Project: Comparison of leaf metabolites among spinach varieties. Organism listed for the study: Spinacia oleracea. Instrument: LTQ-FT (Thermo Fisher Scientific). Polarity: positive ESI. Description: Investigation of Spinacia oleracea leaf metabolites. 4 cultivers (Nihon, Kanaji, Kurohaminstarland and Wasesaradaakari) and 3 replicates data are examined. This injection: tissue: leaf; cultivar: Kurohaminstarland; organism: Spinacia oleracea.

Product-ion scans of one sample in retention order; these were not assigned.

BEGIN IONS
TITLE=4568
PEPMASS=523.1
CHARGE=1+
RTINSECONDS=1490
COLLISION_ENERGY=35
347.1 999
END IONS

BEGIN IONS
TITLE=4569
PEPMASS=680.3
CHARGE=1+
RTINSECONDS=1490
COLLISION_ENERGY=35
662.0 35
648.1 999
644.3 49
630.2 135
620.3 28
612.1 81
604.2 51
523.1 249
522.3 102
509.0 56
508.0 24
491.2 109
490.1 57
465.2 123
464.2 50
402.2 35
401.1 24
END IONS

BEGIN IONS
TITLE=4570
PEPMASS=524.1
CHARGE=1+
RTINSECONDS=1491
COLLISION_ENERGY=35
348.1 999
347.2 739
END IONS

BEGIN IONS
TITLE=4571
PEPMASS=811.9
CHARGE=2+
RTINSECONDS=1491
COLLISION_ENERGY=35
1223.5 96
1222.5 47
1166.5 135
1165.5 95
1164.4 47
1067.6 65
794.5 84
793.8 78
789.4 70
788.8 206
737.4 999
736.7 362
728.6 73
723.5 144
681.4 128
680.8 346
680.1 239
666.8 131
END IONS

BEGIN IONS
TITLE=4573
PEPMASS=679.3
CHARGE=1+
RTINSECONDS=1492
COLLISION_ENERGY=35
661.1 31
647.2 999
643.1 73
629.2 135
619.2 29
611.1 67
603.2 39
587.2 27
522.1 303
508.0 75
490.1 160
464.2 172
401.2 56
337.2 23
315.2 25
END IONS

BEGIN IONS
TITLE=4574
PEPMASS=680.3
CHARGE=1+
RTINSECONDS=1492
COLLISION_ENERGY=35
662.2 31
648.1 999
644.2 56
630.1 133
612.1 65
604.1 47
588.2 21
523.2 220
522.2 77
509.0 74
508.1 22
491.1 111
490.1 35
465.2 133
464.2 45
402.2 32
401.2 24
END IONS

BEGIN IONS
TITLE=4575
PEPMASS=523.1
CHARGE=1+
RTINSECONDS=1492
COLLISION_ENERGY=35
347.1 999
END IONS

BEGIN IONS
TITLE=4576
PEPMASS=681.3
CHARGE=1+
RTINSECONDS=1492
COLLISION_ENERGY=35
649.1 999
647.3 32
645.1 69
631.1 148
621.2 26
613.3 48
605.2 39
524.1 208
523.1 95
522.2 39
510.1 42
509.0 27
492.2 98
491.2 54
466.2 109
465.2 52
403.2 26
402.2 25
END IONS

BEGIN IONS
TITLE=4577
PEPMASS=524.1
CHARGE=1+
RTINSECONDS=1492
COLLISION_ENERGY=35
348.1 999
347.1 429
END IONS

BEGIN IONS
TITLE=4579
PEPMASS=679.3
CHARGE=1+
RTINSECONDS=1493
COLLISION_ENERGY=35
661.1 27
647.1 999
643.1 67
629.1 155
619.3 26
611.2 54
603.1 52
522.1 314
508.1 78
490.1 153
464.3 176
401.2 56
337.2 20
315.2 26
END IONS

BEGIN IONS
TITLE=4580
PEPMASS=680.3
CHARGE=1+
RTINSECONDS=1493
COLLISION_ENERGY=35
662.3 29
648.1 999
644.1 68
630.1 141
620.1 26
612.2 54
604.3 38
588.2 29
523.2 236
522.3 75
509.1 60
508.1 20
491.2 100
490.1 45
465.3 116
464.4 51
402.2 34
401.1 29
END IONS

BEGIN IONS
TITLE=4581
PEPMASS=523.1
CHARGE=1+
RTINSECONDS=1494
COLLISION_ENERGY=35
347.1 999
END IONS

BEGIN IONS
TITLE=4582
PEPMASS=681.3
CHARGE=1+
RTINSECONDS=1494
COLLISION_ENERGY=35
663.2 37
649.1 999
647.3 23
645.1 59
631.3 116
613.1 62
605.2 30
589.2 24
524.2 161
523.3 106
522.3 40
510.0 68
509.0 23
492.2 96
491.2 40
466.2 103
465.3 64
464.2 36
END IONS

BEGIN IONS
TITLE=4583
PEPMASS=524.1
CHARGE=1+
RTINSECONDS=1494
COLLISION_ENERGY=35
348.1 999
347.1 444
END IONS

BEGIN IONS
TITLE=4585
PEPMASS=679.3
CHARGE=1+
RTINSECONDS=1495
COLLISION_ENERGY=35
661.1 37
647.2 999
643.1 62
629.2 145
611.2 63
603.2 41
587.2 20
522.2 311
508.0 82
490.1 147
464.3 201
401.2 57
337.1 24
315.2 25
END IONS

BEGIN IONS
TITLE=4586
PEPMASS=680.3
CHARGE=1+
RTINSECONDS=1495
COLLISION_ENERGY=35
662.1 23
648.1 999
644.1 70
630.2 127
612.3 44
604.3 34
588.2 24
523.1 259
522.1 68
509.1 55
508.1 25
491.2 109
490.1 33
465.3 114
464.2 44
402.1 31
401.1 23
END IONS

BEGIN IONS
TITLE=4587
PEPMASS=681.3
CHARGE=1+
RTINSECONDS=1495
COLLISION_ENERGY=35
663.1 29
649.1 999
645.2 75
631.2 102
630.6 23
613.0 66
605.1 47
524.1 186
523.1 100
522.1 31
510.0 52
492.3 91
491.2 41
490.3 27
466.2 107
465.1 74
464.1 33
403.2 23
END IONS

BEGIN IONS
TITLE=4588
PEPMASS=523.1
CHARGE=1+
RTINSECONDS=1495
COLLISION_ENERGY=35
347.1 999
END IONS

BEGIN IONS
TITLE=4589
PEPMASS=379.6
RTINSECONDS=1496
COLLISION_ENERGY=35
359.1 54
312.0 999
311.0 879
310.0 324
END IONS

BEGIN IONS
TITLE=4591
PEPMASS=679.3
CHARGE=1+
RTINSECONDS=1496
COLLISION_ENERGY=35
661.1 35
647.2 999
643.1 62
629.2 145
619.2 25
611.1 61
603.1 55
522.1 316
508.1 76
490.1 133
464.1 174
401.2 45
337.1 22
315.1 31
END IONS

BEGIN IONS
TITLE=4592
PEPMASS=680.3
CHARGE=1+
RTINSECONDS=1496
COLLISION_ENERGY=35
662.1 34
648.1 999
644.1 66
630.1 122
620.1 27
612.2 55
604.3 37
523.1 212
522.1 59
509.0 58
491.1 99
490.0 36
465.2 114
464.2 51
402.2 27
401.1 30
END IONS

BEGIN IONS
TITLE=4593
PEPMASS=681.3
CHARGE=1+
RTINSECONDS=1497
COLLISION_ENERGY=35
663.1 40
649.2 999
648.6 185
645.2 90
631.2 127
621.2 30
613.2 64
605.3 45
524.2 241
523.2 126
522.1 32
510.1 63
492.2 114
491.1 81
466.3 115
465.2 60
464.2 43
403.2 28
END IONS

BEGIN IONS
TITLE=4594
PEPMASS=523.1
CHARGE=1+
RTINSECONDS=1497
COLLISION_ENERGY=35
347.1 999
END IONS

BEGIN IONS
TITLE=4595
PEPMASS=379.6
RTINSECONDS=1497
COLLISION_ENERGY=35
359.1 58
312.0 999
311.0 905
310.0 267
END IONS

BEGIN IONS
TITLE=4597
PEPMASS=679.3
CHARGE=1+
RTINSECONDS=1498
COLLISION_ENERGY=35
661.1 23
647.3 999
646.6 54
643.2 71
629.2 138
619.1 26
611.2 56
603.1 44
587.3 28
522.2 330
514.1 21
508.0 83
490.2 170
464.2 196
401.1 59
337.2 26
315.1 37
END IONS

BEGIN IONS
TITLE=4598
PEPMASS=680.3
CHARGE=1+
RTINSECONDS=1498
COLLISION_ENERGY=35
662.1 36
648.3 999
647.6 142
644.3 71
630.1 142
620.3 33
612.3 64
604.1 59
588.3 23
523.1 269
522.2 64
509.1 60
491.2 138
490.2 36
465.3 116
464.1 59
402.2 36
END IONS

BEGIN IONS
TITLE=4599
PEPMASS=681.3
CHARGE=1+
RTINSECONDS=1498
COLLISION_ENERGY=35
663.1 36
649.2 999
648.6 209
647.1 30
645.2 79
631.3 127
630.6 39
613.2 86
605.3 37
524.2 244
523.2 125
522.1 35
510.0 74
492.2 97
491.1 58
466.2 118
465.2 61
464.2 37
END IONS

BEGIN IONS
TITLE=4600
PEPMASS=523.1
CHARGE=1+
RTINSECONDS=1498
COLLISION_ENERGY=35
361.1 20
347.1 999
END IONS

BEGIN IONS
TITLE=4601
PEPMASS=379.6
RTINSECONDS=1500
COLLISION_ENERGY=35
359.0 22
312.0 999
311.0 951
310.0 305
END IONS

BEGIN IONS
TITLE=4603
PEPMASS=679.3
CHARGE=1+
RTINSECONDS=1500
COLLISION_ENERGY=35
661.2 24
647.1 999
643.1 65
629.1 139
619.2 25
611.2 54
603.1 43
522.1 337
508.1 98
490.1 155
464.3 213
401.1 45
337.2 26
315.2 22
END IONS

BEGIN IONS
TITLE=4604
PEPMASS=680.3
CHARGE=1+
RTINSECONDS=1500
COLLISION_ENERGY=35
662.3 35
648.1 999
644.2 63
630.0 136
620.2 22
612.3 49
604.1 54
588.1 27
523.1 229
522.1 68
509.1 51
508.3 21
491.1 122
490.2 45
465.2 120
464.1 45
END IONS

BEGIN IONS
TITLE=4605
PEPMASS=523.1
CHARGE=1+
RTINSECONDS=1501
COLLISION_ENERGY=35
361.2 152
347.1 999
END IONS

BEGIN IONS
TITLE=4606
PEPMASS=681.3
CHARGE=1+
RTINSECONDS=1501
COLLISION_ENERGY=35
663.3 56
649.1 999
647.2 26
645.2 65
631.1 117
621.2 26
613.1 43
605.2 32
524.2 202
523.2 90
522.3 24
510.0 43
509.0 31
492.2 102
491.2 37
466.2 102
465.3 47
464.2 32
END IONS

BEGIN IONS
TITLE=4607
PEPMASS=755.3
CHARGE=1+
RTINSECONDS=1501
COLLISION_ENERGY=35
737.4 450
722.7 209
711.6 663
695.0 839
688.4 261
684.0 432
683.4 209
673.1 331
651.5 999
636.2 867
635.1 769
575.4 365
530.9 202
507.1 211
477.1 296
347.4 317
342.3 315
329.0 555
END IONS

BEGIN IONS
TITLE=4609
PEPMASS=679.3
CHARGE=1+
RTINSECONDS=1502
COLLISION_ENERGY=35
661.1 26
647.1 999
643.2 49
629.2 151
619.1 26
611.1 59
603.1 44
522.1 306
508.1 91
490.1 152
464.3 170
401.2 41
315.2 30
END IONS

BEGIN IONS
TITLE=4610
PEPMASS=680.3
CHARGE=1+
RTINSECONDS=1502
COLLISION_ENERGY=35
662.1 30
648.1 999
644.2 66
630.1 126
620.2 31
612.2 49
604.1 60
588.1 31
523.1 279
522.1 92
509.1 52
508.1 25
491.1 114
490.1 32
465.2 114
464.2 43
402.2 25
401.2 33
END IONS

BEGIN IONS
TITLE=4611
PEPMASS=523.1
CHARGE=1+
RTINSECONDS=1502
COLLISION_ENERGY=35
361.2 422
347.1 999
END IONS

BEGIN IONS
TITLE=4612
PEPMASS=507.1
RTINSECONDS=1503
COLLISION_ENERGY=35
331.1 999
END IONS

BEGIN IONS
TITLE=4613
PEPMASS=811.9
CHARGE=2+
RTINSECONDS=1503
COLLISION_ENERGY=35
1223.5 76
1166.5 170
1165.6 126
1164.5 67
1067.5 47
1066.5 74
802.3 46
794.4 76
793.8 76
788.9 220
737.4 999
736.8 525
728.2 51
723.5 152
680.9 541
680.1 277
667.0 147
666.2 141
END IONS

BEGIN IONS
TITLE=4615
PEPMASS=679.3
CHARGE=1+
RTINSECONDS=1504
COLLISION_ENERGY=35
661.1 38
647.2 999
643.2 73
629.2 109
619.2 45
611.2 47
603.3 46
587.2 27
522.2 336
507.9 76
490.1 158
464.2 200
401.1 59
315.2 26
END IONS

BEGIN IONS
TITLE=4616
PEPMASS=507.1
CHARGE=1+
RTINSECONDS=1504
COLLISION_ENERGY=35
331.1 999
END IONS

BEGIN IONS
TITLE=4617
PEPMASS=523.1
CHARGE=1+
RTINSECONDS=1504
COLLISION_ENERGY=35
361.1 999
347.2 888
END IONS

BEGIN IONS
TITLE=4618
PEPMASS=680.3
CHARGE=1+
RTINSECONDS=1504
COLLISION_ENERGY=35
662.2 41
648.1 999
644.1 79
630.3 79
629.6 37
620.0 23
612.2 47
604.2 41
588.2 30
523.2 215
522.1 81
509.1 68
491.1 102
490.0 39
465.2 109
464.3 42
402.2 31
401.2 23
END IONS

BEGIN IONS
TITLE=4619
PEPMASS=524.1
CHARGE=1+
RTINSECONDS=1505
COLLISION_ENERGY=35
362.1 999
361.2 490
348.1 697
347.0 307
END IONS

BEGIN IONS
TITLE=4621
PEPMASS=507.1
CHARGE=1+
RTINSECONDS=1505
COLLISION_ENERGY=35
331.1 999
END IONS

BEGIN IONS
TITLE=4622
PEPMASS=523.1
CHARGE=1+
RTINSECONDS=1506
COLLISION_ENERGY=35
361.1 999
347.1 560
END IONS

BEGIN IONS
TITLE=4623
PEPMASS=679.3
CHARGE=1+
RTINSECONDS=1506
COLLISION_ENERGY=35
661.1 62
647.1 999
643.2 76
629.1 144
619.2 35
611.2 68
603.2 49
587.2 37
522.1 359
508.0 65
490.2 154
464.2 172
401.1 44
337.2 28
315.2 23
END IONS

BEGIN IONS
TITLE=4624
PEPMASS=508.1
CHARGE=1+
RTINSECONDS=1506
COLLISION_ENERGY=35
332.1 999
331.2 495
END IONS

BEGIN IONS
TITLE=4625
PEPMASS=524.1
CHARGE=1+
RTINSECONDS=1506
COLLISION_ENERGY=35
362.1 999
361.2 393
348.1 526
347.2 245
END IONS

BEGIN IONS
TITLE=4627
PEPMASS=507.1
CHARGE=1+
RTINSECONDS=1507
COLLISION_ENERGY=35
331.1 999
END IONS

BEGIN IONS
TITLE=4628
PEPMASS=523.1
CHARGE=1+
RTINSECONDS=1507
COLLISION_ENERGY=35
361.1 999
347.1 543
END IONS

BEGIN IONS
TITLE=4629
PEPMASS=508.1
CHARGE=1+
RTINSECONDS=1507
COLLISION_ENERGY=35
332.1 999
331.1 370
END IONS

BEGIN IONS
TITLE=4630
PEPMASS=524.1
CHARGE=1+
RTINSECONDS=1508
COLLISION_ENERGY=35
362.1 999
361.1 344
348.1 616
347.1 215
END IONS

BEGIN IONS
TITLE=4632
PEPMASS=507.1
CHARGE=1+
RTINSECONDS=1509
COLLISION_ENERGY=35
331.1 999
END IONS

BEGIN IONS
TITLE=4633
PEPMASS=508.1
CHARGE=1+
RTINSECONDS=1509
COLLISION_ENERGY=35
332.1 999
331.1 371
END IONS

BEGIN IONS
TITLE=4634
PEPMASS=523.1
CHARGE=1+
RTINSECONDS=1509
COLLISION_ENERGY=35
361.1 999
347.1 837
END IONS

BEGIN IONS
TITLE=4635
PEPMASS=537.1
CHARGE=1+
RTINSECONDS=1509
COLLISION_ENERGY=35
361.1 999
END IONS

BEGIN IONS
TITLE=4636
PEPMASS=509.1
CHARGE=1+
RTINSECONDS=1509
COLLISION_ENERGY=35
347.1 27
333.1 999
332.1 436
331.1 468
END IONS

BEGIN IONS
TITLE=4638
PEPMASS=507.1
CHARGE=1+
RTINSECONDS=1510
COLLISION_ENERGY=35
331.1 999
END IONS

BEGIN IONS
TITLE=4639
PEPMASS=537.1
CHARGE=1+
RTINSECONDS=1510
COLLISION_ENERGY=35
361.1 999
END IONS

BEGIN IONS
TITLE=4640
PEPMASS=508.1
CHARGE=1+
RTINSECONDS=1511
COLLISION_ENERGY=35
332.1 999
331.0 405
END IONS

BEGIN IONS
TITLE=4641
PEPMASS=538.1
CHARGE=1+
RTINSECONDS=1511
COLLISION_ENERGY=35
362.1 999
361.1 842
END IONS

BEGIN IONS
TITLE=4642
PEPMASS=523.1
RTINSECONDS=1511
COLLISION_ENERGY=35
361.1 490
347.1 999
END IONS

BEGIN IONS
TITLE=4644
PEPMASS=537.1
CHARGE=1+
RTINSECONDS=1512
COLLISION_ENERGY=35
361.1 999
END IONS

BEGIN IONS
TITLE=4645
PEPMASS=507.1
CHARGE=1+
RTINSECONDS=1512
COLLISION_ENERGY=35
331.1 999
END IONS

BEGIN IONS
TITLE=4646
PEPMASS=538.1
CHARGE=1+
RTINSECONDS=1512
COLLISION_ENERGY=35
362.1 513
361.1 999
END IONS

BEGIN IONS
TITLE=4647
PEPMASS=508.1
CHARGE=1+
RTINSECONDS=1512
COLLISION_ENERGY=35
332.1 999
331.2 424
END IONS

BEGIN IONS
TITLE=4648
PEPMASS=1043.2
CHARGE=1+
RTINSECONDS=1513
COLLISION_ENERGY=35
1015.5 56
1009.5 287
967.5 999
844.4 84
735.3 150
711.5 356
485.5 95
END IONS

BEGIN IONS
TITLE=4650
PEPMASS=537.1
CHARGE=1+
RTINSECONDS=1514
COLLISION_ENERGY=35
361.1 999
END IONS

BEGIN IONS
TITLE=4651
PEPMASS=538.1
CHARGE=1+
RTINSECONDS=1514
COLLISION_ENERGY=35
362.2 837
361.1 999
END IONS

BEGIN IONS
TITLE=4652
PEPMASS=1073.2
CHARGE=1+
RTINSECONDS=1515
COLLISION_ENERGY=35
1058.3 999
END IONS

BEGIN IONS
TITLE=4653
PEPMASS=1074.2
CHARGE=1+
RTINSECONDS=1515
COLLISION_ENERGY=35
944.5 125
912.7 417
911.1 170
882.3 271
874.7 999
619.3 263
554.3 339
461.9 270
END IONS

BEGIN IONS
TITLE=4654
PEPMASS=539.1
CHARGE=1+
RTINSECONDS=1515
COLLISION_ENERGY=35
363.1 999
362.1 501
361.1 452
END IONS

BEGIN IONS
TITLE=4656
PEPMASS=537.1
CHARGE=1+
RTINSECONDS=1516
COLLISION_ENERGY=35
361.1 999
END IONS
